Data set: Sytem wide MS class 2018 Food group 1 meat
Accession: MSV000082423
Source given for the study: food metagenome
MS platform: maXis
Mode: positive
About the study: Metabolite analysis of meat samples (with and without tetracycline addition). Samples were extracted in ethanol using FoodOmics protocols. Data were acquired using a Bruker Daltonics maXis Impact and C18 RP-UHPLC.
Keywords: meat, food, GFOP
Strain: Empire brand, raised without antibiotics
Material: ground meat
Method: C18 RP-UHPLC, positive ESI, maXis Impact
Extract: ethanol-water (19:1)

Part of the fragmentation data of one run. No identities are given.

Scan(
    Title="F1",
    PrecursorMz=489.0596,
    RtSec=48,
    peakList=[(112.992, 38.6), (131.002, 36.8), (188.990, 32.9), (207.000, 81.3), (225.010, 100.0), (243.021, 40.2), (245.016, 21.4), (263.026, 22.1), (311.026, 21.7), (339.025, 94.4)]
)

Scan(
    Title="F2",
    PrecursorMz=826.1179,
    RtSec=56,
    peakList=[(188.071, 29.9), (189.075, 2.1), (203.138, 5.7), (205.098, 12.0), (622.028, 100.0), (623.033, 14.3), (644.011, 4.8)]
)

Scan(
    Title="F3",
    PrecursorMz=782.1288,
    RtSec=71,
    peakList=[(144.081, 100.0), (145.084, 10.7), (161.107, 19.6), (162.110, 2.1), (622.028, 24.3), (623.030, 3.7)]
)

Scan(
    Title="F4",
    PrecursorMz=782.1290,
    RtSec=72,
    peakList=[(143.072, 2.6), (144.081, 100.0), (145.084, 13.1), (161.107, 21.7), (162.112, 2.9), (622.031, 21.7), (623.032, 3.0)]
)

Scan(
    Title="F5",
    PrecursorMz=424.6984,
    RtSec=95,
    peakList=[(103.055, 8.2), (120.081, 100.0), (121.084, 15.7), (173.054, 7.8), (175.122, 14.7), (191.115, 10.1), (255.142, 16.3), (272.171, 11.7), (288.084, 15.5), (343.210, 17.7)]
)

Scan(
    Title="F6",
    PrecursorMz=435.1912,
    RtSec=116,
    peakList=[(143.038, 40.8), (161.049, 81.9), (179.060, 66.3), (189.044, 47.7), (207.055, 100.0), (225.066, 58.9), (247.123, 50.1), (275.116, 31.9), (293.127, 80.8), (321.124, 27.9)]
)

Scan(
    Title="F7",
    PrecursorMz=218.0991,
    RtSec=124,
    peakList=[(110.976, 68.3), (128.986, 100.0), (146.997, 60.6), (153.021, 38.2), (161.013, 34.6), (165.006, 32.4), (171.034, 50.9), (179.024, 39.6), (189.044, 72.8), (207.055, 98.5)]
)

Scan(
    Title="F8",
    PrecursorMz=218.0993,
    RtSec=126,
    peakList=[(110.975, 72.6), (128.986, 89.4), (143.001, 43.2), (146.997, 83.4), (161.012, 43.9), (165.006, 49.2), (171.033, 56.4), (179.022, 40.9), (189.044, 100.0), (207.055, 94.6)]
)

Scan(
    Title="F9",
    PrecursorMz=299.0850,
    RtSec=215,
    peakList=[(211.121, 11.6), (213.048, 36.4), (214.055, 22.2), (221.112, 8.6), (222.115, 13.6), (223.122, 6.1), (240.038, 11.6), (255.094, 100.0), (256.098, 12.1), (299.084, 68.0)]
)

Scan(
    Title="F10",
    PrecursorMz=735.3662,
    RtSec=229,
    peakList=[(234.125, 23.2), (262.118, 89.2), (263.121, 12.1), (319.140, 100.0), (320.143, 21.6), (404.230, 17.9), (432.225, 43.4), (433.228, 13.8), (531.291, 16.9), (735.366, 14.9)]
)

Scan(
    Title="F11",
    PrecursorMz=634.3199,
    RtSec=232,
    peakList=[(145.062, 13.0), (183.150, 100.0), (211.141, 13.3), (242.114, 52.5), (280.129, 16.8), (325.187, 17.6), (327.203, 44.6), (355.193, 13.6), (469.236, 12.8), (634.319, 12.6)]
)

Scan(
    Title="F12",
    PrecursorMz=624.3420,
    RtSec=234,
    peakList=[(393.972, 2.2), (475.995, 2.3), (477.990, 4.2), (540.006, 11.1), (558.015, 4.2), (622.029, 100.0)]
)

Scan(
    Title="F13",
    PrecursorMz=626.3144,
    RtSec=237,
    peakList=[(86.098, 10.7), (136.076, 7.7), (182.083, 4.9), (201.123, 8.6), (229.120, 13.0), (253.129, 5.2), (541.009, 14.2), (622.032, 6.2), (623.031, 100.0), (624.035, 32.2)]
)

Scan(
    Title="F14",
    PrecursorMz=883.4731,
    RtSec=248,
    peakList=[(169.099, 17.5), (185.166, 21.2), (270.109, 31.2), (302.135, 100.0), (303.138, 14.1), (583.277, 17.2), (776.895, 50.1), (777.397, 54.4), (777.903, 21.6), (883.475, 16.0)]
)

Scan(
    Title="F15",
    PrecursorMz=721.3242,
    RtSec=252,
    peakList=[(230.076, 49.5), (303.132, 14.6), (313.116, 100.0), (331.124, 52.1), (342.111, 18.0), (425.154, 26.7), (426.199, 44.7), (443.160, 32.3), (444.205, 28.6), (721.323, 21.1)]
)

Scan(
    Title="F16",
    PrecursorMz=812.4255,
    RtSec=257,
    peakList=[(84.081, 8.3), (86.099, 9.7), (129.101, 10.5), (130.089, 11.2), (136.076, 10.2), (147.113, 15.1), (278.153, 15.8), (619.323, 8.0), (637.329, 6.9), (812.426, 100.0)]
)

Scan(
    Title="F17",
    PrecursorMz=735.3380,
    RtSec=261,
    peakList=[(199.090, 34.0), (227.086, 29.6), (356.127, 45.8), (439.165, 64.5), (440.169, 14.5), (457.176, 100.0), (458.179, 24.5), (552.249, 32.2), (570.258, 30.3), (735.339, 71.2)]
)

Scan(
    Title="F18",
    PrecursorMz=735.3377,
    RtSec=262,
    peakList=[(199.091, 39.0), (215.139, 14.8), (227.086, 29.6), (356.127, 50.1), (439.166, 73.6), (457.176, 100.0), (458.179, 24.2), (552.247, 32.5), (570.256, 32.4), (735.337, 80.6)]
)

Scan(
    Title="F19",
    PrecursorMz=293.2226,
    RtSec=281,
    peakList=[(149.107, 12.0), (193.076, 9.9), (205.172, 23.8), (206.084, 12.2), (235.143, 8.0), (249.139, 29.2), (251.155, 9.4), (277.131, 9.0), (291.207, 14.6), (293.222, 100.0)]
)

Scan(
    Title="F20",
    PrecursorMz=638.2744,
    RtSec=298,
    peakList=[(130.050, 17.8), (162.022, 13.0), (177.033, 100.0), (179.049, 55.8), (283.169, 13.1), (285.186, 30.7), (306.076, 20.1), (308.091, 47.6), (317.155, 12.8), (592.270, 16.2)]
)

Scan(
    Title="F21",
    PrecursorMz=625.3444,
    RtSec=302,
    peakList=[(393.972, 2.7), (413.978, 2.0), (455.989, 2.8), (475.995, 3.2), (477.991, 5.1), (540.006, 12.7), (541.012, 2.1), (558.017, 4.7), (622.029, 100.0), (623.032, 27.1)]
)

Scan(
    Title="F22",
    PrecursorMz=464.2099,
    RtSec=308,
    peakList=[(88.022, 27.9), (134.028, 100.0), (135.032, 9.1), (191.106, 5.3), (267.174, 6.3), (283.169, 27.0), (284.174, 5.3), (285.185, 14.9), (287.198, 9.6), (331.190, 6.9)]
)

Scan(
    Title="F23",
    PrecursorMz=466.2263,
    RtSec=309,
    peakList=[(88.022, 36.5), (134.027, 100.0), (135.029, 6.3), (136.024, 5.2), (191.107, 5.7), (205.124, 3.8), (245.154, 12.8), (285.188, 3.7), (287.199, 14.6), (387.208, 3.0)]
)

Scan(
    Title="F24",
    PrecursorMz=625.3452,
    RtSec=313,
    peakList=[(393.970, 2.3), (413.979, 2.1), (455.990, 2.2), (475.994, 2.9), (477.989, 5.6), (540.007, 11.7), (541.007, 2.2), (558.016, 5.9), (622.029, 100.0), (623.032, 26.5)]
)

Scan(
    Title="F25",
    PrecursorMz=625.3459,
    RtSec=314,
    peakList=[(393.972, 2.6), (455.988, 2.3), (475.995, 2.9), (477.990, 5.0), (540.006, 11.5), (541.009, 2.3), (558.014, 4.9), (622.029, 100.0), (623.032, 26.3)]
)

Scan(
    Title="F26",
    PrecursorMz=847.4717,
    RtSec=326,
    peakList=[(215.125, 17.0), (357.161, 62.4), (358.165, 13.9), (428.230, 35.3), (456.227, 100.0), (457.232, 20.9), (458.230, 11.4), (569.312, 55.0), (570.311, 14.8), (682.404, 18.3)]
)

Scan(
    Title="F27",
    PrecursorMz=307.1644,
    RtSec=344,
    peakList=[(114.128, 7.1), (120.083, 10.4), (137.024, 100.0), (171.151, 7.8), (192.066, 10.2), (307.167, 15.6)]
)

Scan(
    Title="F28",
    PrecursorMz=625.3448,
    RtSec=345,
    peakList=[(393.972, 2.8), (413.976, 2.6), (455.989, 2.1), (475.995, 2.2), (477.988, 5.7), (540.006, 13.4), (541.012, 2.4), (558.017, 4.3), (622.028, 100.0), (623.032, 23.9)]
)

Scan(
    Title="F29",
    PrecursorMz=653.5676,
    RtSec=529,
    peakList=[(337.271, 61.3), (338.275, 15.8), (339.287, 100.0), (340.290, 18.4), (341.294, 3.1), (351.228, 2.1)]
)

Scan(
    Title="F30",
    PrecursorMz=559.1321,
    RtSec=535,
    peakList=[(223.066, 5.1), (225.053, 3.9), (301.062, 3.9), (301.211, 18.2), (302.217, 3.8), (357.073, 3.5), (559.130, 100.0)]
)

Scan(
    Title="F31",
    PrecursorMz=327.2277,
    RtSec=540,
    peakList=[(96.090, 3.4), (97.066, 4.1), (136.117, 3.4), (149.134, 3.3), (150.138, 3.2), (153.124, 3.3), (284.295, 18.0), (285.297, 3.2), (325.322, 4.9), (327.228, 100.0)]
)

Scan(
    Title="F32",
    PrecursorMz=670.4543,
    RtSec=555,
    peakList=[(200.951, 5.3), (670.455, 100.0)]
)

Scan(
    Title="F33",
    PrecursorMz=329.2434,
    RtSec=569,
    peakList=[(102.093, 6.3), (124.087, 3.5), (165.119, 3.5), (256.263, 47.9), (257.268, 59.9), (285.285, 3.1), (286.285, 3.3), (326.342, 30.9), (327.345, 100.0), (329.243, 38.2)]
)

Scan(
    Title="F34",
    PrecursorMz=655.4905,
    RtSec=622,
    peakList=[(164.009, 4.9), (284.814, 4.5), (319.227, 5.3), (615.393, 3.7), (653.467, 9.3), (655.491, 100.0)]
)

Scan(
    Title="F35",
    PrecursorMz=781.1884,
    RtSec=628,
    peakList=[(779.526, 3.4), (781.187, 100.0)]
)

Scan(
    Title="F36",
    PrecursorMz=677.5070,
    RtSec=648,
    peakList=[(200.952, 6.8), (216.926, 9.7), (226.950, 8.3), (435.285, 14.0), (590.471, 12.4), (609.450, 9.3), (610.449, 5.5), (659.493, 7.4), (677.509, 100.0)]
)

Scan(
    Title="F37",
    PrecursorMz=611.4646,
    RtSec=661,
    peakList=[(308.293, 5.5), (546.493, 6.3), (611.464, 100.0)]
)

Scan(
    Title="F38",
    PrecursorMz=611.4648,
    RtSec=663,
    peakList=[(200.952, 12.9), (609.353, 6.1), (609.418, 5.5), (611.464, 100.0)]
)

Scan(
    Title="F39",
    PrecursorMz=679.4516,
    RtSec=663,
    peakList=[(90.978, 2.9), (216.920, 4.7), (611.464, 100.0), (612.467, 48.8), (613.467, 14.4), (677.455, 5.3)]
)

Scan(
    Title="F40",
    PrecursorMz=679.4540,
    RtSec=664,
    peakList=[(611.463, 100.0), (612.469, 32.3), (613.470, 12.3), (620.418, 5.2), (677.449, 11.3)]
)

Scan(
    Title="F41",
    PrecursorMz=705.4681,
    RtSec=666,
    peakList=[(90.979, 2.2), (226.953, 2.6), (637.479, 100.0), (638.484, 44.2), (639.488, 12.2)]
)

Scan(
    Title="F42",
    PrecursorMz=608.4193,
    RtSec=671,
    peakList=[(158.965, 4.9), (200.953, 17.2), (608.421, 100.0)]
)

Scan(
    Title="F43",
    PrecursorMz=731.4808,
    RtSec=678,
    peakList=[(226.953, 4.3), (560.502, 22.9), (561.508, 9.3), (663.496, 100.0), (664.498, 55.6), (665.508, 6.2), (666.505, 3.0)]
)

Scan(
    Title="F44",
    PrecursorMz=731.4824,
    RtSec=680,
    peakList=[(226.951, 4.9), (560.503, 100.0), (561.502, 26.9), (562.503, 9.3), (663.499, 58.2), (664.500, 27.3), (665.499, 7.2), (728.001, 5.5)]
)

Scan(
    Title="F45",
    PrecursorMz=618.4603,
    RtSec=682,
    peakList=[(475.992, 29.3), (477.983, 34.3), (540.008, 100.0), (558.018, 47.3), (560.500, 95.4), (561.503, 36.1), (615.492, 32.1), (615.584, 22.0), (616.568, 15.2)]
)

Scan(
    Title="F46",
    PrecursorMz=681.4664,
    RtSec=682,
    peakList=[(90.979, 2.7), (299.195, 2.6), (325.210, 2.0), (613.479, 100.0), (614.426, 3.3), (614.483, 34.3), (615.487, 10.4), (679.468, 2.9)]
)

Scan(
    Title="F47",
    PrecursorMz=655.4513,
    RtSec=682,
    peakList=[(216.930, 5.2), (226.950, 8.3), (586.520, 6.6), (587.463, 100.0), (588.469, 42.7), (589.467, 8.1), (652.571, 6.0)]
)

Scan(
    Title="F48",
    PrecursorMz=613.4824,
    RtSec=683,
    peakList=[(611.419, 5.0), (613.480, 100.0)]
)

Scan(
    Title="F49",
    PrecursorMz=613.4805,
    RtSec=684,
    peakList=[(611.343, 1.4), (613.481, 100.0)]
)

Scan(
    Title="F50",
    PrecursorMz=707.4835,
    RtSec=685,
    peakList=[(639.497, 100.0), (640.500, 44.9), (641.502, 10.4)]
)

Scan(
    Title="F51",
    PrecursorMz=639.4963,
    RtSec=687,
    peakList=[(639.497, 100.0)]
)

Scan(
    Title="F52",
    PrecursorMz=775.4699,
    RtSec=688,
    peakList=[(639.399, 2.4), (639.496, 100.0), (640.499, 46.1), (641.497, 11.4), (773.413, 2.2)]
)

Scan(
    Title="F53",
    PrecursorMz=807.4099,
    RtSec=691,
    peakList=[(216.000, 4.0), (639.496, 100.0), (640.500, 61.0), (641.508, 14.1), (805.449, 3.9)]
)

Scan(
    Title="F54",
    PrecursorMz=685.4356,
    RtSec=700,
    peakList=[(685.435, 100.0)]
)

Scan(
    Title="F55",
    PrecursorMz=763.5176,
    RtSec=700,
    peakList=[(101.072, 100.0), (158.968, 6.2), (226.951, 11.7), (627.493, 11.1), (628.476, 5.1), (639.499, 4.3), (640.503, 5.0), (692.530, 16.7), (693.535, 4.5)]
)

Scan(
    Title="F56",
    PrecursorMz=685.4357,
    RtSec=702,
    peakList=[(685.436, 100.0)]
)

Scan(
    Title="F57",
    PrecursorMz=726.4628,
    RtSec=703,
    peakList=[(685.436, 100.0), (686.439, 51.1), (687.443, 10.8)]
)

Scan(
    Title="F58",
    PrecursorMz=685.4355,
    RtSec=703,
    peakList=[(685.436, 100.0)]
)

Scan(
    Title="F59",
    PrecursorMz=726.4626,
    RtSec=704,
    peakList=[(685.436, 100.0), (686.439, 50.7), (687.442, 10.9)]
)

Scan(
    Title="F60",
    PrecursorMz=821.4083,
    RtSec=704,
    peakList=[(155.115, 2.8), (163.098, 2.5), (216.924, 2.6), (226.952, 2.7), (685.437, 100.0), (686.438, 48.2), (687.444, 11.3), (688.448, 3.2), (691.529, 2.4)]
)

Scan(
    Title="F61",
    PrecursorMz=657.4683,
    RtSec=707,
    peakList=[(195.972, 5.4), (216.926, 7.2), (226.951, 16.6), (589.482, 100.0), (590.484, 31.7), (591.486, 7.5), (654.921, 4.9), (655.533, 4.5)]
)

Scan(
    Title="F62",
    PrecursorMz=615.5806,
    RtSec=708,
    peakList=[(615.499, 4.6), (615.579, 100.0)]
)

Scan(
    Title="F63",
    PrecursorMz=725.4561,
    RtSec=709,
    peakList=[(158.964, 3.6), (589.479, 100.0), (590.485, 37.7), (591.485, 10.2), (665.503, 3.3), (685.436, 89.2), (686.437, 29.9), (687.439, 5.6)]
)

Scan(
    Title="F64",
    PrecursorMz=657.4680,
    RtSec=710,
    peakList=[(90.978, 6.3), (299.196, 2.0), (589.482, 100.0), (590.483, 40.5), (591.487, 10.1)]
)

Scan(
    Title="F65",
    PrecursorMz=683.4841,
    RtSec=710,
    peakList=[(615.497, 100.0), (616.499, 41.5), (617.503, 8.4)]
)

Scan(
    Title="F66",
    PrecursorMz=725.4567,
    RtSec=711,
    peakList=[(589.481, 100.0), (590.483, 38.4), (591.485, 8.3), (685.438, 73.4), (686.442, 35.3)]
)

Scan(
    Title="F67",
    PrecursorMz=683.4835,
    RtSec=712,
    peakList=[(90.978, 3.3), (615.497, 100.0), (616.500, 44.7), (617.503, 9.2)]
)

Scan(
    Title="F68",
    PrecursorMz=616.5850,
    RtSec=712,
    peakList=[(615.497, 75.4), (615.580, 100.0), (616.501, 30.8), (616.583, 40.7)]
)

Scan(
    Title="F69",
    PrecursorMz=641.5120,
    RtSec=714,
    peakList=[(640.931, 5.2), (641.330, 6.8), (641.509, 100.0)]
)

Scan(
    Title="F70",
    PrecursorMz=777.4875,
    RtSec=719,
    peakList=[(615.495, 5.0), (641.509, 100.0), (642.515, 38.9), (643.518, 11.9)]
)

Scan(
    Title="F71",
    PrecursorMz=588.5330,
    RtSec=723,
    peakList=[(587.546, 9.1), (588.533, 100.0)]
)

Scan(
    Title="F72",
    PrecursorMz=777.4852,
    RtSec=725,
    peakList=[(90.979, 2.4), (641.512, 100.0), (642.515, 44.6), (643.515, 11.7), (644.528, 3.0)]
)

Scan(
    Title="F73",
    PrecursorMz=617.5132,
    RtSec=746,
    peakList=[(477.998, 14.7), (540.007, 33.3), (615.578, 69.3), (617.510, 100.0)]
)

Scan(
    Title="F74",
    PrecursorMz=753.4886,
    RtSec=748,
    peakList=[(617.509, 100.0), (618.514, 37.3), (619.517, 11.4)]
)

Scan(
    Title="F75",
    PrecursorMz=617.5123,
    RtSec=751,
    peakList=[(393.966, 2.5), (475.992, 2.9), (540.002, 5.8), (558.025, 2.5), (615.578, 8.6), (617.510, 100.0)]
)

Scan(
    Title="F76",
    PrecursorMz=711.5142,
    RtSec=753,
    peakList=[(90.977, 4.1), (327.227, 2.7), (643.527, 100.0), (644.530, 53.0), (645.531, 11.4)]
)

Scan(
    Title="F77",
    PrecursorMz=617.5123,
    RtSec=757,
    peakList=[(337.274, 10.8), (339.280, 9.5), (455.984, 9.3), (477.987, 10.9), (540.009, 17.1), (615.446, 11.2), (615.586, 53.3), (617.508, 100.0)]
)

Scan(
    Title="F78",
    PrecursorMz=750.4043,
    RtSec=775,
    peakList=[(709.379, 100.0), (710.382, 50.8), (711.382, 45.8), (712.377, 20.8)]
)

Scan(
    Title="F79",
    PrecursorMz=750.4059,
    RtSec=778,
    peakList=[(475.450, 2.4), (616.563, 3.1), (709.381, 100.0), (710.384, 43.9), (711.384, 42.6), (712.384, 13.2), (713.391, 2.3)]
)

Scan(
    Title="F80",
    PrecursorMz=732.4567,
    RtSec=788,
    peakList=[(120.966, 7.7), (164.008, 16.7), (167.980, 5.3), (185.989, 5.7), (411.191, 7.8), (476.217, 5.6), (573.485, 13.8), (595.468, 12.0), (693.446, 7.9), (732.453, 100.0)]
)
